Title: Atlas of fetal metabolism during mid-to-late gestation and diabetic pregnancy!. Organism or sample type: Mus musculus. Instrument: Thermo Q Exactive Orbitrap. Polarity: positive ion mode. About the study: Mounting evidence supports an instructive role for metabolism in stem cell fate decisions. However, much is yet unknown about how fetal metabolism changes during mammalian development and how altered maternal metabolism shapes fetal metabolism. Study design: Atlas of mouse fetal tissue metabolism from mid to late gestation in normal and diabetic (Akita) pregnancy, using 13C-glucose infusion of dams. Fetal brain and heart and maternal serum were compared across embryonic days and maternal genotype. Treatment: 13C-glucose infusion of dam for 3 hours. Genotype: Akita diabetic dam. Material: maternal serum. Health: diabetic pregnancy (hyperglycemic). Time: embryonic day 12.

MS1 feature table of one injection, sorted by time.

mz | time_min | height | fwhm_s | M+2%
147.076 | 5.18 | 3.4e5 | 34 | -
483.117 | 5.18 | 1.1e5 | 24 | -
129.066 | 5.18 | 9.4e4 | 31 | -
543.233 | 5.18 | 8.4e4 | 19 | -
218.113 | 5.18 | 8.2e4 | 31 | -
150.008 | 5.18 | 7.4e4 | 22 | -
205.016 | 5.18 | 6.0e4 | 19 | -
212.082 | 5.18 | 5.7e4 | 49 | -
201.071 | 5.18 | 4.6e4 | 25 | -
98.097 | 5.18 | 4.6e4 | 40 | -
353.191 | 5.18 | 4.4e4 | 19 | -
135.114 | 5.18 | 4.4e4 | 37 | -
616.227 | 5.18 | 4.1e4 | 24 | -
324.119 | 5.18 | 3.0e4 | 52 | -
188.000 | 5.18 | 2.9e4 | 37 | -
199.063 | 5.18 | 2.7e4 | 37 | -
132.065 | 5.23 | 2.4e5 | 34 | -
114.055 | 5.23 | 2.2e5 | 34 | -
532.190 | 5.23 | 2.0e5 | 16 | -
540.175 | 5.23 | 1.8e5 | 16 | -
410.122 | 5.23 | 1.6e5 | 19 | -
261.143 | 5.23 | 1.5e5 | 37 | -
159.076 | 5.23 | 1.3e5 | 34 | -
200.974 | 5.23 | 1.3e5 | 19 | -
157.060 | 5.23 | 1.1e5 | 28 | -
134.122 | 5.23 | 8.0e4 | 34 | -
150.039 | 5.23 | 6.4e4 | 31 | -
428.079 | 5.23 | 5.9e4 | 19 | -
201.033 | 5.23 | 4.8e4 | 12 | -
382.091 | 5.23 | 4.5e4 | 25 | -
827.210 | 5.23 | 3.7e4 | 21 | -
691.147 | 5.23 | 3.5e4 | 16 | -
130.064 | 5.23 | 3.2e4 | 46 | -
786.596 | 5.23 | 2.8e4 | 43 | -
257.112 | 5.23 | 2.8e4 | 19 | -
178.107 | 5.23 | 2.7e4 | 37 | -
508.044 | 5.23 | 2.5e4 | 37 | -
239.007 | 5.28 | 2.9e5 | 40 | -
371.156 | 5.28 | 2.5e5 | 34 | -
201.127 | 5.28 | 2.4e5 | 21 | -
